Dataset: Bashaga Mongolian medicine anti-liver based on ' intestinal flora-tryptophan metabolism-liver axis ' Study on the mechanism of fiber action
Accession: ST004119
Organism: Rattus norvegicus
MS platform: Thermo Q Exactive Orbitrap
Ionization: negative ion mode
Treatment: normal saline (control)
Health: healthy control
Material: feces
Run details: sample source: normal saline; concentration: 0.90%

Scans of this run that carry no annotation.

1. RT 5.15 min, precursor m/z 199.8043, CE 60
181.7895 96; 164.8354 968; 162.8381 1000; 61.9869 356

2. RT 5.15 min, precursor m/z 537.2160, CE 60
488.9846 586; 391.2836 788; 365.3233 557; 292.8749 610; 96.9586 1000; 57.9525 408; 52.9019 377

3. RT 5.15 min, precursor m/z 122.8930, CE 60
111.2781 1000; 92.3425 978; 76.9147 761; 65.3680 673; 64.2108 703; 63.4734 822; 50.9295 708

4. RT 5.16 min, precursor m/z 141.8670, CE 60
137.0010 934; 130.3554 981; 111.2784 944; 108.7034 943; 92.3421 974; 77.7487 883; 73.6529 1000; 69.6450 930; 63.3391 829; 61.0945 792; 56.5570 796

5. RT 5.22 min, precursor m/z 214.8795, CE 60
144.0079 178; 122.8929 1000; 61.9869 531

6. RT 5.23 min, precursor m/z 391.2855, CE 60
391.2834 933; 269.5674 1000; 163.0948 850; 112.6144 871; 95.2007 866; 88.0383 800; 79.5102 946; 75.8163 910; 70.2240 807; 55.5169 863; 55.1337 861

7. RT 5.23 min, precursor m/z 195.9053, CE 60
160.8411 753; 103.9189 1000; 61.9869 211

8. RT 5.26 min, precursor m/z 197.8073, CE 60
168.7966 28; 162.8381 1000; 160.8409 375; 78.9110 22; 61.9868 130

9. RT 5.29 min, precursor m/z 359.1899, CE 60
79.9559 1000

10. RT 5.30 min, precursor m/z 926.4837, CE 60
885.2070 928; 704.6802 1000; 587.6018 917; 585.3364 965; 453.2249 762; 171.9734 758; 154.8424 778; 153.0731 719; 95.8594 793

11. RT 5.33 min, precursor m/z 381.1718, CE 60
374.2862 124; 80.9635 169; 79.9559 1000; 73.9994 105; 56.9211 102

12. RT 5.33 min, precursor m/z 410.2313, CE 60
297.4080 156; 273.9718 176; 253.9395 166; 92.3449 295; 92.3402 195; 92.2572 149; 92.2318 130; 78.9575 1000; 69.1908 134; 65.8261 154; 62.6985 123

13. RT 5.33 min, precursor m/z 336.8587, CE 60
334.5631 912; 319.7395 945; 139.1848 882; 95.3000 1000; 76.3733 890; 62.4399 733

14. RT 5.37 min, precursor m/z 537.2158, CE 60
110.1094 52; 96.9588 1000; 95.9509 90; 79.9559 317

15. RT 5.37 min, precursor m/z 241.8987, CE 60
103.9189 1000; 61.9869 193

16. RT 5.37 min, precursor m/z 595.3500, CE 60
562.1711 178; 417.7693 173; 400.9583 165; 276.0529 150; 139.8820 156; 134.0962 1000; 124.0756 225; 96.0807 168; 94.0646 175; 63.9585 149; 59.0124 914

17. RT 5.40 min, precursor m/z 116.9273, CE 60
116.9270 116; 100.9243 29; 99.9244 1000; 95.0687 24; 90.9599 22; 61.0073 26

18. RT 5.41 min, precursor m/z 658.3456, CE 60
61.9869 1000

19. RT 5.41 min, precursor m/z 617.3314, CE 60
440.1635 853; 326.6668 967; 204.2566 1000; 111.0957 868; 101.9567 797; 66.9500 700

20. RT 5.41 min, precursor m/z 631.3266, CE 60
478.1845 917; 255.1216 830; 134.0968 1000; 120.0707 721; 115.0423 766

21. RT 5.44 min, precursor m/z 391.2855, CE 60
391.2830 1000; 387.1859 752; 272.9684 643; 242.0432 795; 53.0749 541

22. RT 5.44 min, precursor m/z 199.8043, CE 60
164.8353 721; 163.8380 38; 162.8382 1000; 108.9962 31; 105.8985 39; 97.8929 30; 61.9868 56; 54.9296 34; 52.9182 31

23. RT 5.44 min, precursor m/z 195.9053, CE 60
160.8411 668; 103.9189 1000; 61.9870 178

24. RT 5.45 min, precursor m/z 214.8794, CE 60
144.0078 135; 122.8929 1000; 61.9869 540

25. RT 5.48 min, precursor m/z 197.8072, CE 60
162.8381 1000; 160.8412 430; 103.9186 27; 98.0093 20; 61.9870 127

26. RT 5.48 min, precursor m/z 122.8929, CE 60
92.3437 1000; 65.5969 169; 63.0555 141; 56.0140 128; 54.2338 148

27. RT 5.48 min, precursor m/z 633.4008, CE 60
318.3847 835; 236.1400 1000; 64.0423 686; 56.9883 688; 55.0174 862

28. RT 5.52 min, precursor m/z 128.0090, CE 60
106.2869 811; 92.3442 1000; 77.8622 778; 73.6517 751; 55.9754 751; 54.9390 799

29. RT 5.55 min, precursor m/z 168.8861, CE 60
122.8930 753; 105.0807 35; 65.0761 33; 61.9870 1000; 56.9953 32

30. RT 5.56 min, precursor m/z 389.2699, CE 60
389.2682 1000; 366.9247 682; 116.1221 553; 79.9558 561

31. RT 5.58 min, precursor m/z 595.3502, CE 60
584.8701 599; 520.9070 582; 92.3445 1000; 92.3392 688; 91.0185 510; 79.7599 500; 64.8506 503; 63.4449 461; 63.2538 501; 55.3660 455

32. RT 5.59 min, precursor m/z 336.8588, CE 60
102.9474 308; 87.9238 1000; 78.9980 229; 71.0249 220; 60.0677 193; 58.9575 217

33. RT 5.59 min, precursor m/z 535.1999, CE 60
520.9370 853; 416.3635 1000; 373.9081 778; 308.3109 773; 55.0305 679; 53.9995 540

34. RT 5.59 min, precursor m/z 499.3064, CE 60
489.4665 948; 456.6781 834; 393.4371 975; 81.9468 1000

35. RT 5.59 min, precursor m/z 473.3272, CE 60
364.8972 229; 112.9431 186; 92.3421 1000; 91.3290 195; 72.1077 180; 61.9868 213; 56.0972 171

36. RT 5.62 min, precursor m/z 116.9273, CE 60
116.9274 161; 101.1037 22; 100.9245 111; 99.9244 1000

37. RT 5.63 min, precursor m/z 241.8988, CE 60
103.9189 1000; 61.9869 210

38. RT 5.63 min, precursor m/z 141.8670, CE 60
83.0326 812; 76.0756 1000; 62.1777 881

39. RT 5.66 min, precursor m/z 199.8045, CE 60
164.8351 955; 162.8382 1000; 107.8763 59; 61.9868 146

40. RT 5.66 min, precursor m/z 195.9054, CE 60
160.8410 541; 103.9189 1000; 61.9869 203

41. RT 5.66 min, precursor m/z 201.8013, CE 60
164.8349 1000; 104.2531 422; 92.3429 757; 91.2004 500; 90.6481 376; 81.9088 383; 67.6968 436; 66.8358 372; 66.7819 380; 66.2398 419; 63.8304 376; 61.1386 394; 50.6816 335

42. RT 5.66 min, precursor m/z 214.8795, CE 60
144.0080 132; 122.8929 1000; 61.9869 554

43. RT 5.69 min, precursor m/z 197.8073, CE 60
180.8024 27; 162.8380 1000; 160.8412 433; 129.9327 21; 105.9232 39; 103.9185 56; 63.9524 20; 61.9870 179

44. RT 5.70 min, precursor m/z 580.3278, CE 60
389.0973 126; 350.8015 131; 315.2524 150; 280.1966 155; 146.0600 140; 144.0444 498; 134.9171 139; 116.0493 1000; 56.9164 104

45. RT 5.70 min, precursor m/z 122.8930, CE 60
120.1632 1000; 82.9193 932; 73.3547 917; 67.2067 880; 65.6345 906; 60.4564 905; 57.4471 851

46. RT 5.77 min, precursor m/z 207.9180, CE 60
61.9869 1000; 60.1560 48

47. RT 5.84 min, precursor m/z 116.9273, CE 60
116.9275 136; 100.9247 137; 99.9244 1000

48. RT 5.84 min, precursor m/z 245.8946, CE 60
187.4452 48; 162.8331 53; 101.2399 43; 92.3431 84; 75.2533 37; 61.9869 1000; 57.4204 39

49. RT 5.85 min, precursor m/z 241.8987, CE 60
103.9189 1000; 61.9869 200

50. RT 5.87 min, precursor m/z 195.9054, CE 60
160.8411 531; 103.9189 1000; 61.9869 201

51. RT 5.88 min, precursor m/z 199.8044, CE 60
188.7832 45; 174.1959 40; 164.8350 963; 162.8380 1000; 74.8993 36; 61.9869 56

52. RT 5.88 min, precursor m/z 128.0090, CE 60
109.9428 951; 92.3417 1000; 88.0980 905; 69.7105 895; 54.4645 766

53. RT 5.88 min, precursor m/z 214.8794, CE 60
144.0079 207; 122.8929 1000; 61.9869 551

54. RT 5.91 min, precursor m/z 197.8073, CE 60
162.8380 1000; 160.8408 366; 143.1359 24; 104.9191 25; 103.9189 47; 61.9868 150

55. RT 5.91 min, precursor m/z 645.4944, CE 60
467.9305 926; 290.9716 930; 141.0951 1000; 105.1296 829; 85.9109 771; 76.0956 867

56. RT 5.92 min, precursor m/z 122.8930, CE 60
66.7689 1000; 60.9225 941; 54.1840 929

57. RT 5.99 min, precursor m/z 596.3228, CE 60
468.2210 238; 299.8609 244; 160.0396 1000; 67.0805 187

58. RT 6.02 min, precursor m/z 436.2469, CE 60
312.3361 72; 303.8991 66; 302.9055 80; 238.0619 70; 230.9159 73; 78.9576 1000; 61.9869 139

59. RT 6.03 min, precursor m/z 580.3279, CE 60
507.7298 114; 289.7811 142; 284.0333 123; 147.9967 121; 144.0446 521; 124.8648 107; 116.0492 1000; 109.9073 115

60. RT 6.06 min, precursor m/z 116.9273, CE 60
116.9273 119; 100.9247 90; 99.9245 1000
